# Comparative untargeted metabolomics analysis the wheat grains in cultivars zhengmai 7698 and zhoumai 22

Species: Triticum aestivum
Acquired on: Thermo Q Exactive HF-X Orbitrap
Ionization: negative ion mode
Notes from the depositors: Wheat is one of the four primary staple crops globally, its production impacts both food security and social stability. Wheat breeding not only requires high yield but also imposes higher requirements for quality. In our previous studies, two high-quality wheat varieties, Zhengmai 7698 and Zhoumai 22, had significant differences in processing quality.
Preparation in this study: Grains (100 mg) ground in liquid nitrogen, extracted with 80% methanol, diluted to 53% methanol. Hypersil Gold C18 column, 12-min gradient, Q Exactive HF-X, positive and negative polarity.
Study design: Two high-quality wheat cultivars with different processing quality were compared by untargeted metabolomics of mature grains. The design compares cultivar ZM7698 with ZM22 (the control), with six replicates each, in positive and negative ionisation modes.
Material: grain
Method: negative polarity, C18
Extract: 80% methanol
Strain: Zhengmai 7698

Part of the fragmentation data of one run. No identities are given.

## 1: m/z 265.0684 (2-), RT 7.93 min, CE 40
|m/z|intensidade|
|:-:|:-:|
|96.9589|999|
|300.9753|15|

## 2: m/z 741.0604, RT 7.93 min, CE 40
|m/z|intensidade|
|:-:|:-:|
|78.9578|644|
|152.9949|671|
|213.7717|771|
|255.2357|133|
|277.2184|298|
|279.2326|840|
|281.2485|999|
|282.2525|82|
|301.0031|171|
|460.2855|68|

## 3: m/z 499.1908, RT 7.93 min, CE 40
|m/z|intensidade|
|:-:|:-:|
|112.9843|999|
|114.9893|142|
|130.9841|361|
|158.9780|739|
|174.9573|122|
|226.9656|217|
|277.2195|134|
|295.2320|378|
|300.9976|878|
|363.2159|911|

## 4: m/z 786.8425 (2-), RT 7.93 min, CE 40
|m/z|intensidade|
|:-:|:-:|
|300.9712|999|
|539.3994|250|
|551.4482|234|
|710.3059|502|
|760.2261|227|

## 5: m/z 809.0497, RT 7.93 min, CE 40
|m/z|intensidade|
|:-:|:-:|
|72.9163|228|
|216.8043|658|
|216.8251|834|
|216.8452|345|
|240.7676|252|
|300.9750|999|
|301.0242|461|
|710.3178|314|

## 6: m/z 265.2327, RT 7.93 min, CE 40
|m/z|intensidade|
|:-:|:-:|
|96.9589|999|

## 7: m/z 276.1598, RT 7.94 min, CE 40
|m/z|intensidade|
|:-:|:-:|
|103.9186|33|
|136.1366|31|
|148.8714|35|
|215.7956|333|
|226.0207|32|
|231.1387|38|
|233.1556|148|
|276.1607|999|

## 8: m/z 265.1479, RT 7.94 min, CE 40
|m/z|intensidade|
|:-:|:-:|
|96.9589|746|
|265.1478|999|

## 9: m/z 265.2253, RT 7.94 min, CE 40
|m/z|intensidade|
|:-:|:-:|
|79.9561|10|
|96.9589|999|

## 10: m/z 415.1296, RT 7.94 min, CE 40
|m/z|intensidade|
|:-:|:-:|
|167.0892|36|
|169.0493|29|
|185.0777|276|
|278.9182|32|
|300.9846|173|
|305.7077|22|
|326.9913|24|
|355.0037|23|
|399.1033|31|
|415.1288|999|

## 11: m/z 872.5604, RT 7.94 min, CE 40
|m/z|intensidade|
|:-:|:-:|
|62.0008|48|
|112.9854|64|
|213.8371|999|
|300.9696|78|
|301.0081|102|
|470.2943|54|
|474.2538|57|
|696.0294|59|

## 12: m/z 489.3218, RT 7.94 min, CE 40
|m/z|intensidade|
|:-:|:-:|
|120.9619|145|
|148.9560|969|
|214.8423|195|
|214.8676|977|
|216.9466|265|
|284.9356|371|
|300.9940|342|
|374.0786|108|
|445.3356|163|
|489.3219|999|

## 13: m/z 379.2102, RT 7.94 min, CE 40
|m/z|intensidade|
|:-:|:-:|
|96.9587|16|
|118.9650|56|
|130.9655|12|
|146.9599|485|
|160.9760|14|
|174.9189|12|
|174.9550|999|
|242.9429|258|
|265.1480|27|
|301.0039|16|

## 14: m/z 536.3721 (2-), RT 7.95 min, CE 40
|m/z|intensidade|
|:-:|:-:|
|78.9584|141|
|213.5532|500|
|213.5899|162|
|221.6074|116|
|221.6292|133|
|265.1527|263|
|300.9843|170|
|333.1388|133|
|339.3267|999|
|536.3737|834|

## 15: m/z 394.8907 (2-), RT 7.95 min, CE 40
|m/z|intensidade|
|:-:|:-:|
|96.9590|655|
|102.9476|138|
|146.9377|217|
|190.9276|211|
|214.6516|122|
|214.6890|87|
|216.8188|88|
|216.8402|68|
|258.9174|53|
|265.1479|999|

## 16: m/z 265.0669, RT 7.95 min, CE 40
|m/z|intensidade|
|:-:|:-:|
|96.9589|999|
|216.8142|23|

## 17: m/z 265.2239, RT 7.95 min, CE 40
|m/z|intensidade|
|:-:|:-:|
|96.9590|999|

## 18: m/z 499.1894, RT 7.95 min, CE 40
|m/z|intensidade|
|:-:|:-:|
|112.9844|999|
|114.9892|153|
|130.9839|350|
|158.9777|927|
|226.9691|537|
|295.2316|384|
|300.9702|236|
|301.0077|216|
|314.9915|193|
|363.2140|895|

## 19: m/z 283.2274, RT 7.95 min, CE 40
|m/z|intensidade|
|:-:|:-:|
|194.9905|61|
|214.9955|75|
|215.7803|156|
|215.8073|143|
|216.9912|90|
|222.9830|50|
|242.9900|80|
|262.9943|55|
|265.2191|51|
|283.2283|999|

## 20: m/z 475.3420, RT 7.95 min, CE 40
|m/z|intensidade|
|:-:|:-:|
|99.9258|169|
|112.9855|487|
|217.8002|203|
|271.2321|587|
|288.7215|181|
|292.7490|178|
|300.9984|999|
|339.2195|557|
|413.3484|212|
|455.0096|223|

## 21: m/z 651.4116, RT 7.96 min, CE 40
|m/z|intensidade|
|:-:|:-:|
|83.0917|266|
|174.9559|414|
|298.0931|291|
|300.9810|999|
|358.7443|278|
|463.7474|292|
|501.3275|328|

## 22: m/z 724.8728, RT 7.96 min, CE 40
|m/z|intensidade|
|:-:|:-:|
|112.9852|861|
|125.0744|632|
|175.1709|704|
|277.1522|644|
|300.9808|999|
|448.6683|762|
|499.2110|631|
|536.6761|742|
|594.9200|757|

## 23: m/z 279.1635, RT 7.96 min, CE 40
|m/z|intensidade|
|:-:|:-:|
|78.9583|26|
|79.9567|23|
|96.9588|533|
|190.9931|23|
|211.0006|27|
|218.9892|38|
|231.0073|23|
|238.9924|65|
|259.0024|38|
|279.1632|999|

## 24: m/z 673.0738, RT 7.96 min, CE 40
|m/z|intensidade|
|:-:|:-:|
|150.1335|206|
|152.9952|200|
|265.1508|295|
|300.9687|814|
|301.0120|999|
|527.2146|215|
|648.3038|234|

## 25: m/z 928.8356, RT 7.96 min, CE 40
|m/z|intensidade|
|:-:|:-:|
|125.8655|140|
|158.8989|167|
|171.0748|137|
|237.8842|160|
|300.9607|276|
|301.0026|999|
|710.3074|163|
|710.4307|329|

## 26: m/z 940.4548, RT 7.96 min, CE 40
|m/z|intensidade|
|:-:|:-:|
|181.8869|410|
|191.8316|462|
|201.2152|509|
|268.0184|458|
|300.9790|999|
|316.8301|423|
|532.8496|467|
|598.4014|468|
|666.1536|426|

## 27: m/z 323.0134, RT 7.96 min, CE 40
|m/z|intensidade|
|:-:|:-:|
|96.9590|482|
|214.9940|67|
|216.9915|83|
|219.0080|66|
|242.9914|70|
|255.1999|99|
|265.1480|999|
|283.0058|97|
|300.9932|355|
|302.9897|110|

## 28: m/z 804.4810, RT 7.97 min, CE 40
|m/z|intensidade|
|:-:|:-:|
|78.9581|142|
|152.9958|157|
|215.9630|434|
|215.9893|299|
|255.2363|284|
|277.2177|151|
|279.2367|275|
|281.2487|999|
|300.9796|194|
|744.5649|235|

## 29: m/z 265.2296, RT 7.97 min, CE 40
|m/z|intensidade|
|:-:|:-:|
|96.9589|999|

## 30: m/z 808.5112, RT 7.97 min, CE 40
|m/z|intensidade|
|:-:|:-:|
|103.8680|304|
|222.2756|278|
|300.9776|999|
|329.8706|276|
|350.2398|299|
|364.7507|291|
|514.5768|295|
|629.6672|315|
|744.1642|298|

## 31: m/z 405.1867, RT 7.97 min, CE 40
|m/z|intensidade|
|:-:|:-:|
|112.9855|481|
|132.9794|254|
|185.0920|122|
|240.9910|167|
|269.2116|738|
|276.9934|131|
|300.9653|190|
|301.0067|623|
|337.1994|999|
|364.9896|137|

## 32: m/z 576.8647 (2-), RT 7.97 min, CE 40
|m/z|intensidade|
|:-:|:-:|
|146.9605|380|
|174.9554|999|
|300.9917|375|
|304.9138|836|
|372.9051|171|
|440.8948|63|
|561.3882|75|
|711.9360|135|
|868.7026|64|
|1037.3011|70|

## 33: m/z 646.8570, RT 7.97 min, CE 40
|m/z|intensidade|
|:-:|:-:|
|59.4927|103|
|62.5300|273|
|81.2621|160|
|166.4707|135|
|300.9875|999|
|355.2156|133|

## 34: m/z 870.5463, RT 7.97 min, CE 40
|m/z|intensidade|
|:-:|:-:|
|62.9186|253|
|97.1706|306|
|97.8924|239|
|133.5658|231|
|221.5973|532|
|221.6189|489|
|299.5143|256|
|300.9914|999|

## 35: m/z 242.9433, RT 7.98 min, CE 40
|m/z|intensidade|
|:-:|:-:|
|118.9652|160|
|146.9603|745|
|160.9762|33|
|174.9195|12|
|174.9554|999|

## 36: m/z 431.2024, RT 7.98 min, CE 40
|m/z|intensidade|
|:-:|:-:|
|112.9845|963|
|114.9885|218|
|130.9826|491|
|158.9778|999|
|226.9660|575|
|277.2219|256|
|295.2277|574|
|300.9644|199|
|301.0027|388|
|363.2140|929|

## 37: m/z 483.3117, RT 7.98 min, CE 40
|m/z|intensidade|
|:-:|:-:|
|81.0334|206|
|123.0441|999|
|215.8085|372|
|255.2355|67|
|263.0894|42|
|300.9744|96|
|359.2672|64|
|365.4090|38|
|463.0163|55|
|483.3130|994|

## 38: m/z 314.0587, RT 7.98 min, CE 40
|m/z|intensidade|
|:-:|:-:|
|54.9643|15|
|192.9143|16|
|193.2231|16|
|242.8813|15|
|286.0635|44|
|301.0002|102|
|314.0582|999|

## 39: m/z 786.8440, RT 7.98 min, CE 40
|m/z|intensidade|
|:-:|:-:|
|117.8674|134|
|300.9911|999|
|329.2425|114|
|642.1262|118|
|709.7328|268|

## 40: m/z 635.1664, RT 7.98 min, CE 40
|m/z|intensidade|
|:-:|:-:|
|55.4212|262|
|59.0298|261|
|62.2485|294|
|76.2841|303|
|189.2412|442|
|221.5984|534|
|221.6196|672|
|238.5607|315|
|300.9790|999|

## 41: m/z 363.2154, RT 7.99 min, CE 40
|m/z|intensidade|
|:-:|:-:|
|130.9827|185|
|158.9777|386|
|171.1020|281|
|215.0830|126|
|226.9660|174|
|277.2174|482|
|295.1928|44|
|295.2280|999|
|317.2104|241|
|363.2152|837|

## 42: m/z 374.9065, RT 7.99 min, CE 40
|m/z|intensidade|
|:-:|:-:|
|81.0342|134|
|102.9558|999|
|112.9847|224|
|122.0379|170|
|170.9457|133|
|238.9315|226|
|300.9883|368|
|331.3391|70|
|333.3172|597|
|334.9961|57|

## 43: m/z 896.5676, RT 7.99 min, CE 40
|m/z|intensidade|
|:-:|:-:|
|82.8814|754|
|112.9853|908|
|182.8393|743|
|229.7368|860|
|301.0065|999|
|406.8538|738|

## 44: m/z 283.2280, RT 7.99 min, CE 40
|m/z|intensidade|
|:-:|:-:|
|166.9923|39|
|194.9880|39|
|214.9951|34|
|216.9919|84|
|223.0019|35|
|235.0011|32|
|242.9891|52|
|254.9885|32|
|262.9941|48|
|283.2286|999|

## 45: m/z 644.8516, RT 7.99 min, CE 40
|m/z|intensidade|
|:-:|:-:|
|102.8513|246|
|197.0139|243|
|292.0731|247|
|300.9935|999|
|465.9203|273|
|523.7435|290|

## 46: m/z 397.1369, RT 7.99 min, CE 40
|m/z|intensidade|
|:-:|:-:|
|59.0129|128|
|89.0236|123|
|96.9597|122|
|101.0241|132|
|167.0882|148|
|192.9295|116|
|300.9828|180|
|356.9835|110|
|376.9949|112|
|397.1390|999|

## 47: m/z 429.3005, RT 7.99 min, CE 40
|m/z|intensidade|
|:-:|:-:|
|89.0236|755|
|101.1229|153|
|112.9853|562|
|157.0108|750|
|214.2484|166|
|226.2249|144|
|300.9905|427|
|388.9885|205|
|399.4843|189|
|429.2970|999|

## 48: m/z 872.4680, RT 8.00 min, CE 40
|m/z|intensidade|
|:-:|:-:|
|112.9854|389|
|220.8066|999|
|220.8324|698|
|300.9896|597|
|621.5123|393|
|696.7098|409|

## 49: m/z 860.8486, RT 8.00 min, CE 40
|m/z|intensidade|
|:-:|:-:|
|79.9267|141|
|300.9928|999|
|710.0285|270|
|710.1459|142|
|851.2450|145|

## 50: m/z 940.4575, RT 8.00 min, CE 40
|m/z|intensidade|
|:-:|:-:|
|99.0081|159|
|157.0729|153|
|300.9980|999|
|302.0791|164|
|308.9561|132|
|708.6042|144|
|709.9177|231|
|720.2570|157|

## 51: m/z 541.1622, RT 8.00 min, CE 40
|m/z|intensidade|
|:-:|:-:|
|112.9857|999|
|207.1207|181|
|269.2158|313|
|300.9962|618|
|337.2029|236|
|421.6849|205|

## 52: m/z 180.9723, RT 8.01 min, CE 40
|m/z|intensidade|
|:-:|:-:|
|59.0131|15|
|68.9950|14|
|71.0127|17|
|89.0239|14|
|101.0241|17|
|112.9844|999|
|149.0101|13|
|166.0261|17|

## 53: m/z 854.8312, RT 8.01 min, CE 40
|m/z|intensidade|
|:-:|:-:|
|71.0072|72|
|75.9157|70|
|149.9363|90|
|214.2037|999|
|214.2292|219|
|300.9642|159|
|301.0024|245|
|540.3130|78|
|567.1867|80|

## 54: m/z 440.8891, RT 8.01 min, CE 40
|m/z|intensidade|
|:-:|:-:|
|146.9601|524|
|174.9556|999|
|190.1034|69|
|301.0070|235|
|304.9138|875|

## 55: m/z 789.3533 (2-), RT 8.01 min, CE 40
|m/z|intensidade|
|:-:|:-:|
|109.4595|133|
|158.6420|131|
|300.9995|999|
|307.1548|123|
|438.2822|129|
|442.1041|119|
|710.5605|289|
|1460.1118|140|
|1471.1123|151|
|1574.0774|187|

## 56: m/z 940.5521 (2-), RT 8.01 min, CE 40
|m/z|intensidade|
|:-:|:-:|
|279.2319|223|
|300.9805|999|
|301.0218|262|
|332.2929|157|
|342.5549|142|
|540.7427|152|
|597.7258|139|
|710.2007|318|
|724.9271|152|
|736.4920|521|

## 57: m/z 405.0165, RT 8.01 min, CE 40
|m/z|intensidade|
|:-:|:-:|
|112.9854|247|
|182.1204|87|
|215.2018|999|
|269.2163|311|
|300.9772|157|
|301.0138|165|
|324.9927|84|
|337.2044|280|
|364.9926|112|
|385.0054|146|

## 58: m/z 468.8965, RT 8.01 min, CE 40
|m/z|intensidade|
|:-:|:-:|
|96.9590|420|
|112.9855|202|
|213.9432|133|
|213.9789|407|
|214.0184|84|
|248.9626|118|
|265.1479|999|
|300.9941|135|
|333.0954|82|
|333.1393|219|

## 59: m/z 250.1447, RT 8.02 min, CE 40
|m/z|intensidade|
|:-:|:-:|
|50.9002|23|
|112.9845|695|
|113.9879|677|
|119.9446|25|
|167.9523|29|
|181.9772|43|
|215.8617|275|
|250.1448|999|

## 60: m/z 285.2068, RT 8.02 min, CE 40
|m/z|intensidade|
|:-:|:-:|
|78.9584|165|
|120.9607|332|
|148.9567|745|
|178.9941|208|
|213.7727|999|
|216.9462|163|
|216.9886|260|
|244.9875|311|
|264.9940|355|
|285.2110|634|

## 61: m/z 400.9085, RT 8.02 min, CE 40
|m/z|intensidade|
|:-:|:-:|
|96.9591|338|
|112.9846|274|
|265.1480|999|
|300.9810|406|
|333.1389|179|
|333.2083|114|
|340.9876|103|
|355.1843|131|
|360.9949|87|
|380.9962|69|

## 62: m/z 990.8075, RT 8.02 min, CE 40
|m/z|intensidade|
|:-:|:-:|
|107.0667|202|
|300.2961|204|
|300.9675|505|
|301.0093|999|
|443.2435|196|
|444.1729|213|
|478.0932|210|
|710.0894|315|
|710.2027|319|

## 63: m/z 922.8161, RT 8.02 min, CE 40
|m/z|intensidade|
|:-:|:-:|
|109.9925|210|
|277.9305|249|
|300.9724|999|
|301.0269|342|
|635.1096|285|
|915.4465|263|

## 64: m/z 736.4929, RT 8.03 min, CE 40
|m/z|intensidade|
|:-:|:-:|
|78.9579|546|
|96.9692|54|
|152.9950|619|
|214.1409|98|
|214.1670|298|
|277.2174|733|
|279.2007|35|
|279.2329|999|
|300.9861|96|
|736.4930|483|

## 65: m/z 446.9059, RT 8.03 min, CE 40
|m/z|intensidade|
|:-:|:-:|
|118.9665|29|
|146.9603|422|
|160.9776|18|
|174.9305|29|
|174.9554|999|
|216.0784|73|
|225.0108|20|
|242.9434|470|
|301.0081|17|
|310.9305|79|

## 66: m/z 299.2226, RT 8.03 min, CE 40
|m/z|intensidade|
|:-:|:-:|
|150.9892|57|
|185.0086|61|
|237.2224|219|
|238.9948|46|
|250.9961|34|
|259.0023|37|
|278.9905|110|
|281.2124|392|
|282.9941|184|
|299.2230|999|

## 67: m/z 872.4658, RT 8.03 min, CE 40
|m/z|intensidade|
|:-:|:-:|
|300.9870|999|
|349.3206|321|
|530.1692|310|
|694.7937|291|

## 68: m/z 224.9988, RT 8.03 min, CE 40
|m/z|intensidade|
|:-:|:-:|
|74.9901|113|
|89.0233|683|
|156.9917|115|
|157.0103|318|
|176.9975|135|
|179.0575|92|
|204.9894|577|
|208.9763|999|
|217.9037|88|
|217.9400|124|

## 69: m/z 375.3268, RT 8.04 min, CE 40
|m/z|intensidade|
|:-:|:-:|
|81.0334|19|
|102.9558|54|
|112.9846|12|
|122.0377|6|
|216.1613|19|
|238.9344|8|
|300.9986|5|
|331.3379|9|
|333.3165|63|
|375.3270|999|

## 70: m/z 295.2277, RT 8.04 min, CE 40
|m/z|intensidade|
|:-:|:-:|
|102.9884|12|
|114.9878|29|
|130.9826|92|
|158.9777|171|
|171.1019|105|
|195.1384|21|
|226.9683|27|
|254.9891|10|
|277.2174|161|
|295.2278|999|

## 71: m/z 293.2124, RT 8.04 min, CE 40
|m/z|intensidade|
|:-:|:-:|
|89.0232|790|
|96.9589|999|
|157.0109|596|
|185.1192|77|
|214.0934|65|
|244.9851|76|
|249.2235|107|
|252.9918|105|
|273.0012|220|
|275.2039|116|

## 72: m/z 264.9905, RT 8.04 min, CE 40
|m/z|intensidade|
|:-:|:-:|
|96.9590|999|
|216.9897|11|
|264.9879|17|

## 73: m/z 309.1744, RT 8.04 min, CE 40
|m/z|intensidade|
|:-:|:-:|
|96.9590|484|
|104.9527|999|
|110.9750|194|
|112.9859|154|
|204.9913|114|
|215.8978|146|
|240.9355|176|
|240.9920|119|
|288.9956|127|
|309.1757|893|

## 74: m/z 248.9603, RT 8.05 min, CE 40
|m/z|intensidade|
|:-:|:-:|
|112.9607|13|
|112.9845|999|
|180.9725|39|

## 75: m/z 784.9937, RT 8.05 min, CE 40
|m/z|intensidade|
|:-:|:-:|
|109.0204|133|
|139.9353|150|
|212.1676|145|
|300.9778|999|
|301.0196|250|
|475.9078|164|
|710.8346|182|
|710.9568|316|

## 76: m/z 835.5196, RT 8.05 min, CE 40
|m/z|intensidade|
|:-:|:-:|
|193.0730|281|
|300.9657|666|
|301.0102|999|
|486.4407|227|
|650.1897|201|
|711.2322|637|

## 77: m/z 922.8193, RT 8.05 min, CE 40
|m/z|intensidade|
|:-:|:-:|
|214.9288|999|
|214.9547|228|
|301.0061|209|
|560.5079|108|
|717.5754|105|

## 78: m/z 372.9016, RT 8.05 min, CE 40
|m/z|intensidade|
|:-:|:-:|
|146.9596|458|
|174.9556|864|
|208.9772|109|
|214.1709|999|
|214.1959|131|
|225.0092|178|
|228.9904|125|
|300.9772|264|
|304.9129|634|
|357.0143|553|

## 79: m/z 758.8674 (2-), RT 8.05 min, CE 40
|m/z|intensidade|
|:-:|:-:|
|133.1317|481|
|152.9950|579|
|158.8561|408|
|183.0087|380|
|221.5999|812|
|221.6219|999|
|300.9716|824|
|301.0174|621|

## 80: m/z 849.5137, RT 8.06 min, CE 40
|m/z|intensidade|
|:-:|:-:|
|78.9587|216|
|103.0927|132|
|216.9975|263|
|217.0228|999|
|271.2302|237|
|279.2356|217|
|300.9902|384|
|387.8386|158|

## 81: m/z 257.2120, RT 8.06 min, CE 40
|m/z|intensidade|
|:-:|:-:|
|71.0495|59|
|140.9962|45|
|169.1605|76|
|170.9888|51|
|183.1768|83|
|188.9984|47|
|211.2067|193|
|216.9925|91|
|236.9999|85|
|257.2122|999|

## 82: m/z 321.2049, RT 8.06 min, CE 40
|m/z|intensidade|
|:-:|:-:|
|92.9954|32|
|146.9614|42|
|174.9570|47|
|252.9922|65|
|253.2171|169|
|260.9987|33|
|273.1869|32|
|300.9839|194|
|305.1789|33|
|321.2047|999|

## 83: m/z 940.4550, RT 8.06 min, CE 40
|m/z|intensidade|
|:-:|:-:|
|216.1073|999|
|300.9821|330|
|404.2637|122|
|901.3362|129|

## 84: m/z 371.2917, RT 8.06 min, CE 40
|m/z|intensidade|
|:-:|:-:|
|112.9850|108|
|166.9256|189|
|174.9567|96|
|215.0776|276|
|215.1046|340|
|226.2201|183|
|234.9130|109|
|300.9858|179|
|309.2958|139|
|371.2894|999|

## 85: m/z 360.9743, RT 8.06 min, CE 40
|m/z|intensidade|
|:-:|:-:|
|89.0232|999|
|112.9855|164|
|157.0111|826|
|225.0011|126|
|252.9921|144|
|293.1826|162|
|293.2171|321|
|300.9910|420|
|321.0013|110|
|341.0031|180|

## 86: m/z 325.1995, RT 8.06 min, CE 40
|m/z|intensidade|
|:-:|:-:|
|183.0131|422|
|211.2101|190|
|216.9904|148|
|249.2254|259|
|257.2123|999|
|264.9922|222|
|285.0002|243|
|293.2170|176|
|301.0075|147|
|304.9875|198|

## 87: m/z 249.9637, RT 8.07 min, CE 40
|m/z|intensidade|
|:-:|:-:|
|112.9846|946|
|113.9879|999|
|123.9574|41|
|181.9763|72|
|195.8723|38|

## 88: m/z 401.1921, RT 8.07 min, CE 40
|m/z|intensidade|
|:-:|:-:|
|96.9598|111|
|112.9844|125|
|265.1474|231|
|265.2196|51|
|300.9832|96|
|333.1392|72|
|333.2048|999|
|340.9876|46|
|355.1846|32|
|380.9914|44|

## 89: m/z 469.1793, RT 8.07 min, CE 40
|m/z|intensidade|
|:-:|:-:|
|96.9596|152|
|112.9844|334|
|248.9637|83|
|265.1475|393|
|301.0052|198|
|333.1388|81|
|333.2046|999|
|401.1973|83|
|428.9951|66|
|469.1852|85|

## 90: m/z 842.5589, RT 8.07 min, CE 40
|m/z|intensidade|
|:-:|:-:|
|166.8042|211|
|271.0862|252|
|298.0834|213|
|300.9700|943|
|301.0137|999|
|548.4703|243|
|711.0142|457|
|711.1627|440|

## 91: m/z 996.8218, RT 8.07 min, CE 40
|m/z|intensidade|
|:-:|:-:|
|81.9997|208|
|300.9115|291|
|300.9753|999|
|301.0354|417|
|517.5952|241|
|632.4149|245|
|711.0667|262|
|904.0325|264|
|953.8331|285|

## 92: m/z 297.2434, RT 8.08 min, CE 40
|m/z|intensidade|
|:-:|:-:|
|160.9774|18|
|169.1232|22|
|183.0114|107|
|183.1384|172|
|184.0189|45|
|229.1837|16|
|256.9875|15|
|276.9942|18|
|279.2328|75|
|297.2434|999|

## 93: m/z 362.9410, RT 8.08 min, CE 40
|m/z|intensidade|
|:-:|:-:|
|114.9874|181|
|130.9826|435|
|158.9776|999|
|171.1034|67|
|214.2263|423|
|226.9655|427|
|277.2212|86|
|295.2276|439|
|302.9904|83|
|317.2090|142|

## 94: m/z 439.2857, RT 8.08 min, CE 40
|m/z|intensidade|
|:-:|:-:|
|122.0374|24|
|135.0452|21|
|166.9256|36|
|217.8825|133|
|369.2863|34|
|371.2977|72|
|395.3030|54|
|397.2805|28|
|398.9949|20|
|439.2853|999|

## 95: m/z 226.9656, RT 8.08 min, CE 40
|m/z|intensidade|
|:-:|:-:|
|70.9982|46|
|86.9934|84|
|102.9876|119|
|114.9875|160|
|130.9827|797|
|142.9916|111|
|158.9778|999|
|163.0000|62|
|178.9938|71|
|206.9897|77|

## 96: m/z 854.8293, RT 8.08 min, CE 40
|m/z|intensidade|
|:-:|:-:|
|75.9402|154|
|211.8335|143|
|301.0010|999|
|343.2786|133|
|379.8793|127|
|548.2216|148|
|656.5908|138|
|709.7442|357|

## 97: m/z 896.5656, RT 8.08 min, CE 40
|m/z|intensidade|
|:-:|:-:|
|112.9854|441|
|300.9634|999|
|301.0196|636|
|420.6640|353|

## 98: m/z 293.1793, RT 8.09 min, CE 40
|m/z|intensidade|
|:-:|:-:|
|89.0233|479|
|96.9590|624|
|157.0113|291|
|185.1199|50|
|244.9858|52|
|249.2227|295|
|252.9914|72|
|273.0009|70|
|275.2051|56|
|293.1822|999|

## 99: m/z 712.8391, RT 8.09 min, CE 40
|m/z|intensidade|
|:-:|:-:|
|91.0148|239|
|178.0402|232|
|184.7799|241|
|300.9765|999|
|321.8319|235|
|458.3452|264|
|609.5763|234|
|628.4584|244|

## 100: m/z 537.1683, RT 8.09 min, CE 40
|m/z|intensidade|
|:-:|:-:|
|96.9596|112|
|112.9845|614|
|248.9632|177|
|255.8988|101|
|265.1525|345|
|300.9738|470|
|301.0162|201|
|333.1394|206|
|333.2051|999|
|401.1949|197|
